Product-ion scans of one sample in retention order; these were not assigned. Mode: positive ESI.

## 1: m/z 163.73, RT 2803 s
mz = np.array([62.953, 84.948, 101.058, 102.048, 103.086, 105.092, 107.091, 118.887, 119.982, 120.983, 131.024, 135.057, 145.107, 146.072])
intensity = np.array([0.06, 0.06, 0.03, 0.04, 0.04, 0.14, 0.19, 0.04, 0.26, 1.00, 0.02, 0.09, 0.22, 0.05])

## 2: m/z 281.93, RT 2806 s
mz = np.array([125.053, 139.099, 151.157, 165.166, 176.998, 179.089, 181.105, 193.207, 195.139, 205.080, 207.197, 209.087, 213.160, 219.102, 221.131, 222.226, 223.173, 235.009, 237.011, 238.137, 239.143, 245.129, 249.195, 250.107, 263.127, 264.086, 265.134, 266.205])
intensity = np.array([0.11, 0.06, 0.08, 0.11, 0.06, 0.06, 0.07, 0.11, 0.55, 0.07, 0.14, 0.16, 0.06, 0.08, 0.18, 0.10, 0.33, 0.23, 1.00, 0.07, 0.06, 0.07, 0.55, 0.16, 0.68, 0.23, 0.32, 0.06])

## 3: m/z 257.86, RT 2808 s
mz = np.array([110.944, 120.963, 125.116, 136.911, 153.065, 155.048, 167.102, 169.081, 171.140, 173.191, 181.128, 184.991, 187.191, 188.967, 193.119, 197.171, 199.144, 201.109, 211.035, 212.235, 213.068, 215.169, 225.065, 227.240, 239.069, 240.070, 241.137, 242.144])
intensity = np.array([0.10, 0.28, 0.18, 0.25, 0.24, 0.19, 0.09, 0.14, 0.17, 0.10, 0.23, 0.12, 0.15, 0.29, 0.09, 0.35, 0.12, 0.09, 0.73, 0.09, 0.62, 0.13, 1.00, 0.21, 0.98, 0.23, 0.12, 0.14])

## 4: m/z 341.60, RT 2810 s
mz = np.array([168.830, 199.119, 203.083, 205.157, 209.208, 211.036, 253.236, 255.176, 267.157, 268.902, 272.983, 274.125, 279.248, 280.302, 281.198, 282.120, 283.021, 295.068, 296.323, 297.166, 298.032, 305.091, 309.165, 310.232, 313.057, 323.126, 324.287, 325.120])
intensity = np.array([0.05, 0.07, 0.07, 0.15, 0.09, 0.07, 0.06, 0.10, 0.06, 0.12, 1.00, 0.08, 0.08, 0.05, 0.15, 0.06, 0.15, 0.52, 0.31, 0.24, 0.05, 0.14, 0.45, 0.13, 0.06, 0.56, 0.14, 0.14])

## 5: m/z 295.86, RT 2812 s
mz = np.array([122.974, 137.081, 153.116, 159.008, 165.098, 179.131, 181.071, 193.209, 207.210, 209.007, 219.175, 221.234, 223.050, 227.018, 228.026, 235.227, 237.174, 239.095, 249.090, 251.198, 252.248, 254.989, 263.205, 264.268, 267.120, 277.089, 278.225, 279.146])
intensity = np.array([0.17, 0.16, 0.32, 0.14, 0.18, 0.12, 0.58, 0.20, 0.27, 0.15, 0.14, 0.21, 0.15, 0.27, 0.13, 0.25, 0.75, 0.12, 0.49, 0.50, 0.23, 0.15, 0.62, 0.31, 0.25, 1.00, 0.44, 0.21])

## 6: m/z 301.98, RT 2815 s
mz = np.array([90.918, 111.049, 121.072, 171.108, 175.162, 181.135, 183.080, 187.001, 197.159, 210.915, 215.081, 233.118, 237.044, 240.295, 241.045, 245.140, 255.046, 256.057, 257.044, 257.940, 265.211, 269.150, 270.252, 271.139, 273.178, 283.110, 284.143, 285.100])
intensity = np.array([0.08, 0.18, 0.13, 0.12, 0.37, 0.12, 0.12, 0.21, 0.09, 0.12, 0.13, 0.28, 0.10, 0.23, 0.11, 0.72, 1.00, 0.15, 0.28, 0.16, 0.18, 0.39, 0.11, 0.09, 0.12, 0.45, 0.43, 0.18])

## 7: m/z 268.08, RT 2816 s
mz = np.array([123.000, 141.057, 149.024, 163.080, 179.163, 181.039, 182.002, 183.109, 193.181, 195.084, 196.208, 197.176, 200.053, 205.100, 207.167, 209.161, 210.153, 211.081, 221.082, 223.027, 224.051, 225.087, 235.068, 236.153, 237.135, 249.119, 250.174, 251.210])
intensity = np.array([0.03, 0.05, 0.03, 0.22, 0.14, 0.81, 0.12, 0.04, 0.04, 0.25, 0.05, 0.03, 0.04, 0.04, 0.07, 0.15, 0.03, 0.04, 0.04, 1.00, 0.16, 0.08, 0.08, 0.05, 0.07, 0.16, 0.07, 0.06])

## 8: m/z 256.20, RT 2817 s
mz = np.array([125.037, 127.157, 153.042, 167.172, 167.905, 169.042, 179.099, 180.179, 183.154, 184.100, 187.117, 188.099, 193.198, 195.000, 196.179, 197.128, 209.133, 210.225, 211.171, 212.110, 213.084, 223.226, 224.141, 225.049, 228.192, 237.196, 238.026, 239.183])
intensity = np.array([0.38, 0.15, 0.15, 0.14, 0.24, 0.17, 0.18, 0.13, 0.19, 0.13, 0.83, 0.31, 0.14, 0.38, 0.18, 0.18, 0.50, 0.26, 0.84, 0.15, 0.52, 0.82, 0.30, 0.28, 0.14, 1.00, 0.48, 0.59])

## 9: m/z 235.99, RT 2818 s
mz = np.array([98.941, 104.986, 126.983, 132.832, 147.092, 154.993, 159.087, 161.095, 163.025, 164.067, 165.072, 167.063, 169.023, 173.072, 173.971, 175.120, 177.097, 178.988, 189.056, 191.153, 193.123, 203.171, 204.146, 205.128, 208.974, 217.051, 217.873, 219.169])
intensity = np.array([0.03, 0.06, 0.03, 0.06, 0.03, 0.07, 0.11, 0.03, 1.00, 0.04, 0.03, 0.07, 0.06, 0.03, 0.03, 0.11, 0.08, 0.10, 0.10, 0.11, 0.11, 0.31, 0.04, 0.12, 0.03, 0.23, 0.05, 0.14])

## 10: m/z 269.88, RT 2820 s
mz = np.array([123.067, 134.949, 151.095, 164.919, 169.149, 172.063, 181.151, 183.077, 192.934, 194.190, 195.112, 197.129, 201.080, 207.206, 209.074, 211.150, 213.196, 222.999, 225.096, 226.175, 227.107, 233.065, 237.224, 238.092, 239.068, 241.136, 251.104, 252.146])
intensity = np.array([0.09, 0.12, 0.12, 0.13, 0.07, 0.10, 0.28, 0.32, 0.14, 0.14, 0.14, 0.32, 0.53, 0.12, 0.61, 0.19, 0.10, 0.28, 0.84, 0.09, 0.10, 0.16, 1.00, 0.11, 0.08, 0.09, 0.71, 0.13])

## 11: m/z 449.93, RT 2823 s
mz = np.array([199.056, 245.082, 291.223, 301.183, 307.235, 319.222, 331.083, 333.229, 335.150, 337.090, 338.331, 371.387, 377.147, 381.045, 382.164, 389.250, 390.100, 391.244, 393.312, 403.159, 404.155, 405.295, 417.301, 418.418, 419.433, 431.265, 432.367, 433.109])
intensity = np.array([0.13, 0.12, 0.12, 0.12, 0.28, 0.17, 0.14, 0.13, 0.22, 1.00, 0.17, 0.12, 0.15, 0.53, 0.18, 0.20, 0.14, 0.30, 0.12, 0.51, 0.26, 0.14, 0.65, 0.25, 0.17, 0.57, 0.12, 0.20])

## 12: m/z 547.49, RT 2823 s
mz = np.array([203.209, 311.287, 330.287, 388.199, 389.304, 414.411, 415.210, 459.303, 461.397, 478.134, 479.070, 480.097, 485.399, 486.354, 487.353, 488.460, 489.398, 500.077, 501.306, 502.490, 503.401, 504.354, 514.428, 515.379, 516.354, 528.583, 529.480, 530.418])
intensity = np.array([0.11, 0.18, 0.21, 0.11, 0.15, 0.15, 0.14, 0.11, 0.12, 0.15, 0.21, 0.12, 0.13, 0.15, 0.68, 0.30, 0.40, 0.21, 0.31, 0.15, 0.18, 0.16, 0.28, 0.54, 0.20, 1.00, 0.87, 0.14])

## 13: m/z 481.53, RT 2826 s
mz = np.array([203.200, 323.237, 351.337, 365.322, 369.359, 392.738, 395.361, 397.392, 406.484, 409.196, 412.163, 413.125, 414.216, 420.331, 421.455, 422.323, 423.413, 434.414, 435.129, 436.405, 437.356, 448.403, 449.332, 451.275, 452.708, 462.429, 463.491, 464.338])
intensity = np.array([0.20, 0.17, 0.17, 0.25, 0.26, 0.21, 0.16, 0.56, 0.54, 0.16, 0.13, 0.46, 0.20, 0.24, 0.20, 0.19, 1.00, 0.14, 0.23, 0.22, 0.26, 0.75, 0.62, 0.18, 0.16, 0.58, 0.84, 0.14])

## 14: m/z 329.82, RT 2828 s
mz = np.array([135.085, 165.126, 175.143, 183.075, 187.192, 201.032, 202.991, 217.111, 225.108, 229.071, 239.049, 243.170, 251.283, 253.065, 255.209, 257.073, 261.052, 268.325, 269.119, 271.180, 283.128, 285.111, 287.173, 293.062, 297.152, 298.302, 311.083, 312.168])
intensity = np.array([0.14, 0.17, 0.16, 0.14, 0.16, 0.21, 0.93, 0.20, 0.17, 0.17, 0.26, 0.19, 0.15, 0.21, 0.17, 0.25, 1.00, 0.28, 0.42, 0.40, 0.63, 0.47, 0.43, 0.22, 0.65, 0.16, 0.70, 0.77])

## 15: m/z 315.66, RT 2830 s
mz = np.array([135.081, 171.084, 173.137, 175.088, 187.186, 197.197, 201.060, 203.119, 210.940, 224.993, 227.265, 229.073, 239.152, 241.122, 243.034, 245.250, 246.957, 255.240, 257.228, 259.167, 269.029, 271.138, 273.150, 279.025, 283.191, 286.912, 297.152, 298.194])
intensity = np.array([0.34, 0.19, 0.13, 0.20, 0.23, 0.23, 0.08, 1.00, 0.07, 0.08, 0.08, 0.16, 0.20, 0.13, 0.07, 0.10, 0.79, 0.22, 0.13, 0.11, 0.51, 0.21, 0.12, 0.12, 0.78, 0.08, 0.65, 0.11])

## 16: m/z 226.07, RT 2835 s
mz = np.array([90.886, 137.002, 141.076, 158.969, 165.079, 167.088, 181.117, 183.045, 193.117, 195.095, 198.939, 207.082, 208.028, 209.127])
intensity = np.array([0.03, 0.03, 0.28, 0.63, 0.08, 0.03, 0.13, 1.00, 0.06, 0.14, 0.03, 0.06, 0.03, 0.08])

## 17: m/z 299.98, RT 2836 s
mz = np.array([134.863, 162.957, 165.036, 166.981, 179.002, 181.055, 187.022, 195.141, 197.099, 211.147, 212.119, 213.230, 225.043, 227.175, 231.043, 233.087, 241.181, 243.073, 245.188, 253.019, 254.099, 255.237, 257.322, 267.136, 271.155, 281.094, 282.124, 283.111])
intensity = np.array([0.17, 0.12, 0.10, 0.10, 0.08, 0.21, 0.15, 0.09, 0.09, 0.69, 0.14, 0.30, 0.39, 0.14, 0.40, 0.09, 0.19, 0.08, 0.32, 0.29, 0.09, 0.78, 0.10, 0.31, 1.00, 0.28, 0.30, 0.42])

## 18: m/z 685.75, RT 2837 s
mz = np.array([317.181, 429.138, 430.209, 489.415, 541.463, 545.498, 549.259, 572.403, 573.199, 598.483, 613.276, 616.479, 617.318, 623.828, 624.781, 625.547, 626.461, 627.402, 638.527, 639.475, 640.474, 641.571, 652.626, 653.423, 654.532, 655.722, 666.277, 667.494])
intensity = np.array([0.28, 0.45, 0.49, 0.27, 0.36, 0.27, 0.32, 0.35, 0.35, 0.36, 0.26, 0.45, 0.53, 0.44, 0.41, 0.81, 0.36, 0.40, 0.32, 0.60, 0.36, 0.50, 0.81, 1.00, 0.80, 0.31, 0.31, 0.82])

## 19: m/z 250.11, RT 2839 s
mz = np.array([135.158, 148.946, 151.070, 161.100, 163.120, 165.043, 180.854, 182.027, 187.092, 188.186, 189.200, 191.007, 192.170, 193.091, 203.074, 204.024, 205.074, 205.974, 207.110, 214.188, 217.151, 218.212, 219.033, 221.121, 231.152, 232.137, 233.137, 241.232])
intensity = np.array([0.04, 0.02, 0.04, 0.04, 0.03, 0.04, 0.03, 0.03, 0.03, 0.02, 0.06, 0.25, 0.03, 0.22, 0.16, 0.08, 0.12, 0.04, 1.00, 0.03, 0.06, 0.04, 0.05, 0.03, 0.13, 0.13, 0.15, 0.03])

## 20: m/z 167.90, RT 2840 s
mz = np.array([69.080, 74.082, 81.054, 82.975, 95.061, 99.111, 107.103, 108.125, 109.063, 111.144, 120.120, 121.134, 122.054, 123.098, 124.128, 125.035, 126.079, 127.134, 135.015, 136.084, 137.062, 137.985, 139.107, 141.109, 149.008, 150.055, 151.097, 152.897])
intensity = np.array([0.36, 0.06, 0.04, 0.15, 0.09, 0.05, 0.22, 0.11, 0.34, 0.06, 0.04, 0.38, 0.04, 0.25, 0.20, 0.20, 0.25, 0.04, 0.38, 0.30, 0.34, 0.08, 0.35, 0.05, 1.00, 0.53, 0.30, 0.04])

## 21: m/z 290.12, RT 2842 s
mz = np.array([153.121, 159.013, 163.139, 175.052, 177.096, 191.205, 203.134, 205.105, 207.242, 211.130, 217.209, 220.939, 227.139, 229.191, 231.180, 233.167, 234.109, 242.292, 243.145, 245.150, 246.038, 247.267, 253.223, 257.147, 261.197, 271.141, 272.099, 273.203])
intensity = np.array([0.04, 0.04, 0.04, 0.15, 0.12, 0.06, 0.05, 0.04, 0.05, 0.05, 0.06, 0.71, 0.05, 0.07, 0.06, 1.00, 0.04, 0.24, 0.16, 0.20, 0.04, 0.08, 0.04, 0.23, 0.06, 0.47, 0.22, 0.11])

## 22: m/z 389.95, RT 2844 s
mz = np.array([207.086, 217.190, 219.021, 233.132, 247.002, 258.979, 273.185, 275.229, 277.049, 287.335, 299.107, 315.100, 317.190, 321.055, 329.272, 331.162, 332.254, 333.309, 343.159, 344.684, 345.369, 347.264, 353.153, 357.306, 359.335, 371.086, 372.186, 373.190])
intensity = np.array([0.08, 0.08, 0.09, 0.09, 0.13, 0.12, 0.10, 0.14, 0.09, 0.12, 0.27, 0.09, 0.16, 0.35, 0.26, 1.00, 0.10, 0.11, 0.41, 0.22, 0.38, 0.09, 0.08, 0.34, 0.12, 0.67, 0.23, 0.29])

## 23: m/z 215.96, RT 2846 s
mz = np.array([91.071, 119.143, 127.137, 129.010, 136.119, 139.099, 141.144, 142.176, 143.182, 154.917, 156.093, 157.067, 158.143, 159.145, 167.197, 168.056, 169.041, 171.114, 173.081, 179.088, 181.082, 183.105, 184.054, 185.080, 187.152, 198.180, 199.190, 207.138])
intensity = np.array([0.17, 0.09, 0.95, 0.43, 0.14, 0.15, 0.84, 0.09, 0.08, 0.15, 0.16, 0.31, 0.08, 0.12, 0.17, 0.11, 0.31, 0.24, 0.09, 0.10, 0.08, 0.76, 0.35, 0.18, 0.15, 1.00, 0.67, 0.12])

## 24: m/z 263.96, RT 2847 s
mz = np.array([81.009, 105.028, 125.160, 135.068, 138.870, 147.101, 149.110, 153.106, 165.060, 173.090, 177.121, 191.130, 193.234, 195.116, 201.142, 203.117, 205.104, 217.158, 218.084, 219.141, 220.182, 221.111, 230.981, 233.292, 235.093, 245.034, 246.105, 247.152])
intensity = np.array([0.08, 0.18, 0.07, 0.26, 0.07, 0.06, 0.15, 0.06, 0.16, 0.09, 0.11, 0.12, 0.07, 0.22, 0.14, 0.44, 0.66, 0.36, 0.07, 0.32, 0.07, 0.11, 0.21, 0.08, 0.06, 1.00, 0.49, 0.12])

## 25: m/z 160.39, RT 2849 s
mz = np.array([59.988, 61.003, 63.044, 83.007, 85.951, 87.992, 89.108, 91.063, 92.054, 99.129, 100.031, 100.992, 102.052, 105.099, 114.043, 115.015, 117.139, 118.121, 119.039, 126.171, 128.068, 129.029, 131.062, 132.051, 132.930, 142.075, 143.101, 146.105])
intensity = np.array([0.46, 0.02, 0.07, 0.22, 0.05, 0.02, 0.05, 0.39, 0.32, 0.03, 0.20, 1.00, 0.04, 0.04, 0.07, 0.27, 0.16, 0.03, 0.03, 0.06, 0.26, 0.05, 0.03, 0.05, 0.16, 0.18, 0.76, 0.04])

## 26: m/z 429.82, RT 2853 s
mz = np.array([271.016, 299.255, 301.159, 302.121, 309.225, 311.355, 316.106, 317.069, 339.215, 341.098, 354.352, 355.272, 356.965, 361.114, 369.164, 371.201, 373.330, 382.971, 385.112, 386.092, 387.214, 388.340, 393.377, 397.249, 398.423, 410.655, 411.272, 412.239])
intensity = np.array([0.15, 0.14, 0.43, 0.25, 0.40, 0.30, 0.20, 0.48, 0.26, 0.32, 0.20, 0.18, 0.17, 1.00, 0.18, 0.26, 0.15, 0.93, 0.45, 0.22, 0.74, 0.22, 0.20, 0.50, 0.17, 0.44, 0.71, 0.41])

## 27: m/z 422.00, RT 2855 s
mz = np.array([146.883, 203.042, 221.082, 263.113, 277.141, 279.215, 280.278, 285.107, 293.324, 295.117, 305.297, 309.095, 321.226, 322.234, 331.096, 333.272, 335.174, 353.003, 359.248, 361.212, 363.149, 375.103, 377.306, 385.202, 389.194, 390.302, 403.185, 404.278])
intensity = np.array([0.20, 0.07, 0.07, 0.03, 0.02, 0.11, 0.02, 0.04, 0.03, 0.05, 0.03, 0.03, 1.00, 0.11, 0.04, 0.03, 0.03, 0.16, 0.03, 0.11, 0.05, 0.14, 0.09, 0.03, 0.14, 0.04, 0.17, 0.06])

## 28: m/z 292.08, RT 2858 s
mz = np.array([161.094, 163.049, 164.988, 175.086, 179.117, 181.041, 193.130, 195.220, 198.987, 203.054, 205.211, 215.238, 217.163, 219.249, 221.248, 223.065, 231.170, 233.171, 235.224, 245.072, 247.058, 248.111, 249.211, 259.208, 263.132, 273.138, 274.154, 275.256])
intensity = np.array([0.11, 0.12, 0.11, 0.13, 0.10, 0.08, 0.08, 0.08, 0.09, 0.13, 0.10, 0.07, 0.27, 0.20, 0.07, 0.28, 0.29, 0.60, 0.10, 0.57, 0.36, 0.09, 0.19, 1.00, 0.26, 0.65, 0.20, 0.47])

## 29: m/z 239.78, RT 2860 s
mz = np.array([83.058, 111.046, 123.122, 135.089, 141.087, 151.097, 153.097, 154.132, 163.114, 164.203, 165.126, 167.127, 168.073, 171.087, 179.170, 180.084, 181.061, 193.074, 194.232, 195.064, 196.044, 197.110, 202.999, 207.081, 208.234, 211.109, 221.074, 222.159])
intensity = np.array([0.02, 0.06, 0.03, 0.15, 0.03, 0.08, 0.62, 0.05, 0.06, 0.03, 0.03, 0.27, 0.03, 0.02, 0.05, 0.03, 0.06, 0.07, 0.07, 1.00, 0.14, 0.03, 0.03, 0.36, 0.07, 0.04, 0.38, 0.11])

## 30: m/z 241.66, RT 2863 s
mz = np.array([125.125, 139.185, 150.963, 153.076, 155.036, 165.042, 166.072, 167.054, 169.146, 172.991, 174.066, 175.143, 179.046, 180.184, 181.050, 182.133, 183.036, 195.092, 197.049, 198.037, 199.133, 205.067, 209.022, 210.120, 211.053, 223.080, 224.056, 225.226])
intensity = np.array([0.06, 0.05, 0.10, 0.18, 0.17, 0.09, 0.05, 0.05, 0.04, 0.22, 0.05, 0.07, 0.06, 0.05, 0.46, 0.07, 0.06, 0.22, 0.63, 0.09, 0.10, 0.07, 0.99, 0.36, 0.05, 1.00, 0.22, 0.08])

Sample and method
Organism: Mus musculus
Mass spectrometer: LTQ FT
Preparation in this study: Tissue sections analysed by nanospray desorption electrospray ionization (nanoDESI) on LTQ FT with data-dependent acquisition; various spray solvents (methanol, acetonitrile, acetone, ethyl acetate) and m/z ranges.
Run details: time: embryonic day 12.5; material: abdomen tissue section
Study: mouse embryo tissue section nanoDESI data dependent collection
